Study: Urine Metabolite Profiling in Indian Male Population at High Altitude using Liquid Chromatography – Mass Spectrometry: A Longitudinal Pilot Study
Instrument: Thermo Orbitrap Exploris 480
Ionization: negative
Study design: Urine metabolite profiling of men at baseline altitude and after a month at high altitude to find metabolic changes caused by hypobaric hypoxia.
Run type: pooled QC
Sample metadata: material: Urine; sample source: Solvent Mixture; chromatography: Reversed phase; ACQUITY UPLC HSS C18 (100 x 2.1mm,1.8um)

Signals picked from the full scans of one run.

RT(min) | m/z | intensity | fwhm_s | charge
0.03 | 102.949 | 5.1e6 | 2 | 1
0.03 | 336.858 | 4.6e6 | 3 | -
0.03 | 326.829 | 2.8e6 | 3 | 1
0.05 | 127.015 | 2.2e6 | 4 | -
0.08 | 128.035 | 5.2e6 | 11 | -
0.13 | 119.035 | 3.5e6 | 42 | -
0.16 | 164.836 | 5.4e6 | 6 | -
0.16 | 119.035 | 2.9e6 | 6 | -
0.19 | 127.015 | 2.3e6 | 14 | -
0.26 | 116.928 | 2.3e6 | 15 | -
0.26 | 193.815 | 1.9e6 | 13 | -
0.29 | 128.035 | 5.0e6 | 14 | -
0.34 | 127.015 | 2.1e6 | 4 | -
0.38 | 193.815 | 2.4e6 | 7 | -
0.46 | 126.031 | 4.2e6 | 9 | -
0.51 | 193.815 | 2.2e6 | 10 | -
0.52 | 128.035 | 5.0e6 | 13 | -
0.57 | 127.015 | 2.3e6 | 15 | -
0.59 | 162.838 | 7.7e6 | 5 | -
0.59 | 160.841 | 7.3e6 | 10 | -
0.59 | 207.836 | 2.8e6 | 23 | -
0.59 | 255.821 | 2.1e6 | 30 | -
0.62 | 148.949 | 4.6e6 | 6 | 1
0.62 | 252.900 | 2.5e6 | 4 | 1
0.64 | 502.915 | 7.4e6 | 5 | -
0.64 | 376.909 | 3.5e6 | 4 | -
0.64 | 278.907 | 3.4e6 | 6 | -
0.64 | 392.886 | 2.7e6 | 4 | 1
0.64 | 378.906 | 2.4e6 | 4 | 1
0.64 | 266.924 | 2.2e6 | 4 | -
0.64 | 744.855 | 2.1e6 | 3 | -
0.64 | 506.866 | 2.1e6 | 4 | -
0.65 | 516.895 | 1.5e7 | 5 | 1
0.65 | 130.983 | 1.3e7 | 6 | 1
0.65 | 500.918 | 1.3e7 | 5 | -
0.65 | 501.919 | 7.6e6 | 5 | -
0.65 | 418.893 | 4.7e6 | 4 | -
0.65 | 146.961 | 3.3e6 | 6 | -
0.65 | 304.913 | 3.0e6 | 4 | -
0.65 | 472.923 | 2.8e6 | 3 | -
0.67 | 174.955 | 1.6e7 | 6 | 1
0.67 | 114.988 | 9.4e6 | 5 | 1
0.67 | 159.979 | 5.9e6 | 5 | 1
0.67 | 276.953 | 2.5e6 | 4 | -
0.69 | 340.945 | 5.2e6 | 3 | -
0.70 | 164.934 | 1.5e7 | 3 | -
0.72 | 186.929 | 1.6e7 | 4 | -
0.72 | 238.900 | 1.6e7 | 3 | -
0.72 | 216.918 | 1.0e7 | 3 | -
0.72 | 260.882 | 6.3e6 | 3 | -
0.72 | 380.831 | 5.8e6 | 3 | -
0.74 | 154.918 | 7.9e6 | 5 | -
0.74 | 154.062 | 6.0e6 | 4 | -
0.74 | 176.900 | 3.8e6 | 5 | -
0.74 | 296.859 | 3.4e6 | 5 | -
0.74 | 312.833 | 2.6e6 | 4 | -
0.74 | 156.915 | 2.5e6 | 5 | -
0.75 | 234.859 | 3.1e6 | 4 | -
0.77 | 234.868 | 2.7e6 | 4 | -
0.77 | 108.902 | 2.0e6 | 5 | -
0.79 | 154.062 | 1.0e7 | 4 | 1
0.79 | 154.928 | 9.4e6 | 7 | -
0.79 | 119.947 | 8.3e6 | 3 | -
0.79 | 151.061 | 4.0e6 | 5 | 1
0.79 | 156.925 | 3.1e6 | 7 | -
0.79 | 121.944 | 3.0e6 | 5 | -
0.79 | 146.966 | 2.5e6 | 3 | -
0.79 | 177.040 | 2.1e6 | 3 | -
0.79 | 274.886 | 2.0e6 | 5 | -
0.80 | 217.048 | 1.2e7 | 5 | 1
0.80 | 187.037 | 1.1e7 | 6 | -
0.80 | 149.009 | 9.9e6 | 3 | -
0.80 | 216.928 | 6.3e6 | 6 | -
0.80 | 185.022 | 5.8e6 | 6 | -
0.80 | 245.042 | 5.4e6 | 5 | -
0.80 | 198.917 | 3.8e6 | 9 | -
0.80 | 145.061 | 3.5e6 | 6 | -
0.80 | 336.886 | 3.1e6 | 4 | -
0.80 | 279.052 | 3.0e6 | 4 | -
0.80 | 124.007 | 2.7e6 | 7 | -
0.80 | 336.877 | 2.6e6 | 7 | -
0.80 | 119.035 | 2.4e6 | 5 | -
0.80 | 247.039 | 2.0e6 | 4 | -
0.80 | 187.019 | 1.9e6 | 7 | -
0.82 | 256.058 | 1.6e7 | 5 | 1
0.82 | 132.030 | 1.3e7 | 6 | -
0.82 | 191.055 | 8.8e6 | 6 | -
0.82 | 193.035 | 7.2e6 | 9 | -
0.82 | 347.074 | 7.2e6 | 5 | 1
0.82 | 289.069 | 4.9e6 | 6 | -
0.82 | 211.027 | 4.7e6 | 5 | -
0.82 | 201.053 | 4.6e6 | 3 | -
0.82 | 157.036 | 4.2e6 | 6 | -
0.82 | 114.019 | 4.1e6 | 9 | -
0.82 | 199.037 | 3.8e6 | 3 | -
0.82 | 314.904 | 3.3e6 | 5 | -
0.82 | 233.077 | 3.3e6 | 5 | -
0.82 | 275.053 | 2.7e6 | 5 | -
0.82 | 293.068 | 2.7e6 | 4 | -
0.84 | 155.046 | 1.6e7 | 4 | -
0.84 | 194.946 | 1.3e7 | 5 | -
0.84 | 112.051 | 1.3e7 | 8 | -
0.84 | 177.040 | 1.2e7 | 4 | -
0.84 | 439.084 | 1.0e7 | 4 | -
0.84 | 290.087 | 1.0e7 | 5 | 1
0.84 | 151.061 | 9.4e6 | 9 | 1
0.84 | 258.074 | 9.3e6 | 4 | -
0.84 | 131.035 | 8.9e6 | 6 | -
0.84 | 308.098 | 8.7e6 | 6 | 1
0.84 | 176.935 | 8.3e6 | 5 | -
0.84 | 144.030 | 7.5e6 | 5 | 1
0.84 | 196.072 | 6.8e6 | 3 | -
0.84 | 110.036 | 6.4e6 | 4 | -
0.84 | 269.054 | 5.8e6 | 5 | -
0.84 | 236.023 | 5.5e6 | 4 | -
0.84 | 185.056 | 5.2e6 | 5 | -
0.84 | 209.030 | 4.5e6 | 5 | -
0.84 | 176.038 | 4.4e6 | 9 | -
0.84 | 404.103 | 4.2e6 | 4 | -
0.84 | 105.019 | 4.1e6 | 6 | -
0.84 | 259.093 | 3.9e6 | 4 | -
0.84 | 181.071 | 3.9e6 | 43 | -
0.84 | 132.946 | 3.8e6 | 7 | -
0.84 | 203.103 | 3.4e6 | 5 | -
0.84 | 222.098 | 3.3e6 | 4 | -
0.84 | 267.071 | 3.2e6 | 6 | -
0.84 | 260.071 | 3.1e6 | 4 | -
0.84 | 287.051 | 3.0e6 | 8 | -
0.84 | 326.064 | 3.0e6 | 4 | -
0.84 | 251.051 | 2.9e6 | 5 | -
0.84 | 189.087 | 2.6e6 | 5 | -
0.84 | 226.388 | 2.5e6 | 9 | -
0.84 | 396.113 | 2.4e6 | 5 | -
0.84 | 203.067 | 2.4e6 | 8 | -
0.84 | 213.016 | 2.3e6 | 7 | -
0.84 | 222.043 | 2.0e6 | 6 | -
0.84 | 186.051 | 2.0e6 | 4 | -
0.85 | 132.996 | 7.5e6 | 4 | -
0.85 | 293.054 | 7.4e6 | 4 | -
0.85 | 194.936 | 7.2e6 | 5 | -
0.85 | 240.000 | 6.9e6 | 5 | -
0.85 | 439.075 | 6.1e6 | 7 | 1
0.85 | 361.089 | 5.8e6 | 6 | 1
0.85 | 165.076 | 3.9e6 | 14 | -
0.85 | 355.053 | 3.7e6 | 4 | -
0.85 | 388.063 | 2.5e6 | 4 | -
0.85 | 295.051 | 2.4e6 | 4 | -
0.85 | 190.035 | 2.2e6 | 8 | -
0.85 | 301.042 | 2.0e6 | 5 | -
0.85 | 318.093 | 2.0e6 | 4 | -
0.85 | 234.007 | 2.0e6 | 9 | -
0.85 | 564.168 | 1.9e6 | 5 | -
0.87 | 351.055 | 1.5e7 | 5 | 1
0.87 | 129.019 | 1.5e7 | 8 | -
0.87 | 193.023 | 1.3e7 | 4 | -
0.87 | 163.024 | 1.2e7 | 5 | -
0.87 | 227.103 | 9.4e6 | 5 | 1
0.87 | 117.019 | 8.5e6 | 9 | -
0.87 | 133.014 | 7.6e6 | 4 | -
0.87 | 199.037 | 7.3e6 | 4 | -
0.87 | 126.905 | 7.0e6 | 5 | -
0.87 | 216.918 | 6.2e6 | 8 | -
0.87 | 201.034 | 4.1e6 | 6 | -
0.87 | 355.044 | 3.7e6 | 4 | -
0.87 | 226.996 | 3.6e6 | 5 | -
0.87 | 314.895 | 2.6e6 | 6 | -
0.87 | 193.071 | 2.6e6 | 6 | -
0.87 | 183.006 | 2.5e6 | 6 | -
0.87 | 343.052 | 1.9e6 | 11 | -
0.88 | 310.968 | 1.2e7 | 4 | -
0.88 | 146.045 | 5.7e6 | 6 | -
0.88 | 190.017 | 5.6e6 | 4 | -
0.88 | 406.065 | 3.4e6 | 6 | -
0.88 | 197.021 | 3.0e6 | 6 | -
0.88 | 336.867 | 2.9e6 | 8 | -
0.88 | 263.103 | 2.7e6 | 119 | -
0.88 | 339.092 | 2.7e6 | 5 | -
0.88 | 632.202 | 2.4e6 | 7 | -
0.88 | 202.035 | 2.4e6 | 5 | -
0.88 | 193.017 | 2.2e6 | 6 | -
0.88 | 263.979 | 2.0e6 | 4 | -
0.90 | 601.127 | 1.2e7 | 5 | 1
0.90 | 300.038 | 1.2e7 | 8 | -
0.90 | 163.061 | 1.0e7 | 10 | -
0.90 | 101.024 | 8.3e6 | 8 | -
0.90 | 147.029 | 8.3e6 | 6 | -
0.90 | 115.003 | 7.6e6 | 8 | -
0.90 | 138.970 | 5.5e6 | 4 | -
0.90 | 232.093 | 5.5e6 | 7 | -
0.90 | 168.981 | 4.7e6 | 6 | -
0.90 | 673.229 | 4.6e6 | 7 | 1
0.90 | 243.017 | 4.2e6 | 8 | -
0.90 | 206.960 | 4.0e6 | 5 | -
0.90 | 423.080 | 3.9e6 | 4 | -
0.90 | 139.007 | 3.5e6 | 4 | -
0.90 | 539.136 | 3.2e6 | 9 | 1
0.90 | 352.831 | 2.8e6 | 4 | -
0.90 | 437.059 | 2.4e6 | 5 | -
0.90 | 771.196 | 2.0e6 | 7 | -
0.92 | 259.056 | 1.8e7 | 5 | -
0.92 | 190.017 | 1.3e7 | 4 | -
0.92 | 388.054 | 7.6e6 | 5 | 1
0.92 | 252.017 | 7.1e6 | 6 | -
0.92 | 336.858 | 6.9e6 | 6 | -
0.92 | 110.958 | 6.6e6 | 4 | -
0.92 | 232.882 | 5.6e6 | 7 | -
0.92 | 196.923 | 4.9e6 | 5 | -
0.92 | 272.991 | 4.3e6 | 4 | -
0.92 | 155.009 | 4.1e6 | 6 | -
0.92 | 136.991 | 3.9e6 | 4 | -
0.92 | 218.904 | 3.8e6 | 9 | -
0.92 | 111.020 | 3.7e6 | 14 | -
0.92 | 314.876 | 3.6e6 | 5 | -
0.92 | 270.975 | 3.1e6 | 3 | -
0.92 | 103.003 | 3.0e6 | 6 | -
0.92 | 700.194 | 3.0e6 | 5 | -
0.92 | 330.060 | 2.6e6 | 5 | -
0.92 | 207.050 | 2.4e6 | 11 | -
0.92 | 281.026 | 2.2e6 | 8 | -
0.92 | 207.014 | 2.1e6 | 11 | -
0.92 | 167.001 | 1.9e6 | 4 | -
0.93 | 367.026 | 1.0e7 | 5 | 1
0.93 | 127.003 | 7.2e6 | 5 | -
0.93 | 238.983 | 5.2e6 | 5 | -
0.93 | 292.957 | 2.5e6 | 4 | -
0.93 | 373.044 | 2.4e6 | 4 | -
0.93 | 165.022 | 2.1e6 | 5 | -
0.95 | 187.072 | 1.6e7 | 5 | -
0.95 | 149.045 | 1.5e7 | 12 | -
0.95 | 158.045 | 4.9e6 | 7 | -
0.95 | 763.179 | 4.4e6 | 6 | -
0.95 | 155.001 | 3.6e6 | 7 | -
0.95 | 248.022 | 2.5e6 | 6 | -
0.95 | 258.025 | 1.9e6 | 4 | -
0.97 | 153.030 | 1.5e7 | 6 | -
0.97 | 188.056 | 8.9e6 | 5 | -
0.97 | 267.109 | 8.7e6 | 5 | -
0.97 | 124.007 | 7.1e6 | 7 | -
0.97 | 341.038 | 6.8e6 | 5 | -
0.97 | 363.010 | 6.7e6 | 5 | -
0.97 | 365.076 | 6.1e6 | 6 | 1
0.97 | 487.130 | 4.6e6 | 4 | -
0.97 | 411.048 | 4.5e6 | 5 | -
0.97 | 208.975 | 4.4e6 | 4 | -
0.97 | 187.108 | 4.1e6 | 6 | -
0.97 | 343.044 | 2.8e6 | 4 | -
0.97 | 261.072 | 2.6e6 | 7 | -
0.97 | 215.114 | 2.6e6 | 5 | -
0.97 | 254.033 | 2.4e6 | 6 | -
0.97 | 262.038 | 2.3e6 | 6 | -
0.97 | 313.081 | 2.2e6 | 4 | -
0.98 | 166.014 | 1.7e7 | 5 | -
0.98 | 281.054 | 1.6e7 | 5 | 1
0.98 | 245.077 | 1.2e7 | 6 | 1
0.98 | 197.067 | 1.1e7 | 13 | 1
0.98 | 122.024 | 1.0e7 | 5 | -
0.98 | 152.986 | 7.2e6 | 6 | -
0.98 | 146.045 | 6.5e6 | 6 | 1
0.98 | 175.072 | 6.3e6 | 4 | -
0.98 | 132.066 | 3.6e6 | 4 | -
0.98 | 343.971 | 3.4e6 | 5 | -
0.98 | 130.051 | 3.2e6 | 4 | -
0.98 | 291.082 | 3.1e6 | 5 | -
0.98 | 139.015 | 2.7e6 | 6 | -
0.98 | 340.011 | 2.2e6 | 5 | -
0.98 | 321.990 | 2.1e6 | 5 | -
0.98 | 599.103 | 2.1e6 | 4 | -
0.98 | 241.975 | 1.9e6 | 6 | -
0.98 | 279.038 | 1.9e6 | 4 | -
1.00 | 453.001 | 6.8e6 | 5 | -
1.00 | 201.124 | 3.4e6 | 7 | -
1.01 | 288.986 | 1.5e7 | 5 | -
1.01 | 235.038 | 8.5e6 | 6 | -
1.01 | 421.001 | 4.4e6 | 4 | -
1.01 | 326.942 | 3.2e6 | 3 | -
1.01 | 430.917 | 3.0e6 | 6 | -
1.01 | 547.060 | 2.3e6 | 5 | -
1.01 | 436.998 | 2.2e6 | 6 | -
1.03 | 130.998 | 6.8e6 | 6 | -
1.03 | 220.975 | 5.9e6 | 5 | -
1.03 | 424.047 | 5.1e6 | 5 | -
1.05 | 226.389 | 4.6e6 | 12 | -
1.05 | 124.991 | 4.0e6 | 6 | -
1.05 | 392.050 | 3.6e6 | 4 | -
1.05 | 623.024 | 3.1e6 | 5 | -
1.06 | 191.025 | 9.2e6 | 8 | -
1.06 | 503.076 | 6.9e6 | 5 | -
1.06 | 236.970 | 3.5e6 | 5 | -
1.08 | 174.040 | 1.7e7 | 4 | 1
1.08 | 433.015 | 8.7e6 | 5 | -
1.08 | 381.028 | 5.8e6 | 6 | -
1.08 | 124.015 | 5.8e6 | 5 | -
1.08 | 289.067 | 4.5e6 | 6 | -
1.08 | 120.996 | 4.0e6 | 5 | -
1.08 | 271.056 | 3.4e6 | 13 | -
1.08 | 336.045 | 2.9e6 | 4 | -
1.08 | 433.024 | 2.4e6 | 4 | -
1.08 | 165.005 | 2.4e6 | 4 | -
1.08 | 457.094 | 2.1e6 | 4 | -
1.09 | 286.969 | 8.0e6 | 5 | -
1.09 | 203.996 | 5.6e6 | 5 | -
1.09 | 168.017 | 5.0e6 | 6 | -
1.09 | 138.019 | 4.3e6 | 4 | -
1.09 | 204.087 | 4.3e6 | 6 | -
1.09 | 357.030 | 4.2e6 | 3 | -
1.09 | 217.082 | 2.9e6 | 6 | -
1.09 | 204.033 | 2.2e6 | 7 | -
1.11 | 224.970 | 6.8e6 | 4 | -
1.11 | 173.056 | 6.3e6 | 10 | -
1.11 | 159.029 | 6.2e6 | 7 | -
1.11 | 177.040 | 5.5e6 | 7 | -
1.11 | 344.108 | 4.0e6 | 4 | -
1.11 | 248.022 | 4.0e6 | 5 | -
1.11 | 142.051 | 3.6e6 | 7 | -
1.11 | 442.075 | 3.6e6 | 5 | -
1.11 | 339.031 | 3.1e6 | 6 | -
1.13 | 194.927 | 9.8e6 | 4 | -
1.13 | 166.014 | 8.3e6 | 6 | 1
1.13 | 278.087 | 6.3e6 | 4 | -
1.13 | 135.031 | 4.7e6 | 4 | -
1.13 | 317.050 | 4.2e6 | 7 | -
1.13 | 217.035 | 3.9e6 | 4 | -
1.13 | 337.076 | 3.0e6 | 5 | -
1.13 | 204.051 | 2.9e6 | 5 | -
1.13 | 300.083 | 2.7e6 | 5 | -
1.13 | 398.049 | 2.5e6 | 4 | -
1.13 | 384.037 | 2.4e6 | 6 | -
1.13 | 319.066 | 2.1e6 | 5 | -
1.13 | 276.054 | 2.1e6 | 4 | -
1.14 | 180.033 | 1.6e7 | 5 | -
1.14 | 188.002 | 1.5e7 | 4 | -
1.14 | 116.035 | 9.5e6 | 10 | -
1.14 | 216.909 | 9.2e6 | 6 | -
1.14 | 112.051 | 7.3e6 | 11 | -
1.14 | 151.007 | 6.2e6 | 23 | -
1.14 | 323.043 | 5.7e6 | 5 | -
1.14 | 335.054 | 3.9e6 | 10 | 1
1.14 | 232.882 | 2.2e6 | 6 | -
1.16 | 310.968 | 1.7e7 | 8 | 1
1.16 | 424.047 | 1.2e7 | 7 | 1
1.16 | 350.108 | 2.7e6 | 7 | -
1.16 | 478.097 | 2.5e6 | 5 | -
1.18 | 220.986 | 7.8e6 | 5 | -
1.18 | 288.986 | 7.4e6 | 7 | -
1.18 | 421.001 | 4.7e6 | 6 | -
1.18 | 387.034 | 3.7e6 | 6 | -
1.18 | 448.075 | 3.4e6 | 4 | -
1.18 | 226.390 | 2.7e6 | 5 | -
1.19 | 115.003 | 1.2e7 | 5 | -
1.19 | 440.010 | 4.4e6 | 6 | -
1.21 | 293.033 | 1.3e7 | 5 | 1
1.21 | 240.050 | 1.0e7 | 6 | 1
1.21 | 130.051 | 7.3e6 | 8 | -
1.21 | 220.975 | 4.8e6 | 6 | -
1.21 | 173.092 | 4.3e6 | 4 | 1
1.21 | 534.069 | 4.1e6 | 5 | -
1.21 | 467.089 | 3.0e6 | 6 | -
1.21 | 537.977 | 2.3e6 | 6 | -
1.21 | 641.130 | 2.3e6 | 4 | -
1.22 | 238.038 | 7.6e6 | 6 | -
1.22 | 210.043 | 4.9e6 | 5 | -
1.22 | 472.079 | 3.9e6 | 6 | -
1.22 | 102.056 | 3.2e6 | 6 | -
1.22 | 190.965 | 3.1e6 | 5 | -
1.22 | 374.112 | 2.7e6 | 5 | -
1.22 | 145.061 | 2.4e6 | 8 | -
1.22 | 497.100 | 2.0e6 | 6 | -
1.24 | 151.026 | 1.7e7 | 4 | -
1.24 | 268.996 | 1.6e7 | 5 | 1
1.24 | 216.098 | 1.1e7 | 7 | -
1.24 | 173.081 | 4.8e6 | 11 | 1
1.24 | 137.035 | 3.7e6 | 6 | -
1.24 | 192.980 | 3.2e6 | 5 | -
1.24 | 178.965 | 2.8e6 | 4 | -
1.24 | 265.055 | 2.8e6 | 5 | -
1.24 | 164.038 | 2.4e6 | 5 | -
1.24 | 172.061 | 2.3e6 | 13 | -
1.24 | 351.038 | 2.2e6 | 5 | -
1.24 | 236.970 | 2.1e6 | 8 | -
1.26 | 303.082 | 1.1e7 | 5 | 1
1.26 | 173.092 | 9.4e6 | 5 | 1
1.26 | 401.049 | 8.7e6 | 6 | 1
1.26 | 285.072 | 6.2e6 | 5 | -
1.26 | 223.027 | 3.6e6 | 4 | -
1.26 | 422.075 | 2.1e6 | 6 | -
1.27 | 188.056 | 1.4e7 | 12 | 1
1.27 | 258.061 | 9.2e6 | 7 | 1
1.27 | 419.093 | 3.1e6 | 6 | -
1.27 | 236.078 | 2.8e6 | 4 | -
1.27 | 517.060 | 2.0e6 | 8 | -
1.29 | 171.041 | 1.3e7 | 5 | 1
1.29 | 206.996 | 5.1e6 | 5 | -
1.29 | 180.052 | 4.0e6 | 5 | -
1.29 | 206.960 | 3.7e6 | 6 | -
1.29 | 100.040 | 2.7e6 | 7 | -
1.31 | 369.006 | 7.1e6 | 7 | 1
1.31 | 516.075 | 4.7e6 | 7 | 1
1.31 | 292.957 | 3.2e6 | 7 | -
1.31 | 127.051 | 3.2e6 | 7 | -
1.31 | 206.048 | 2.6e6 | 5 | -
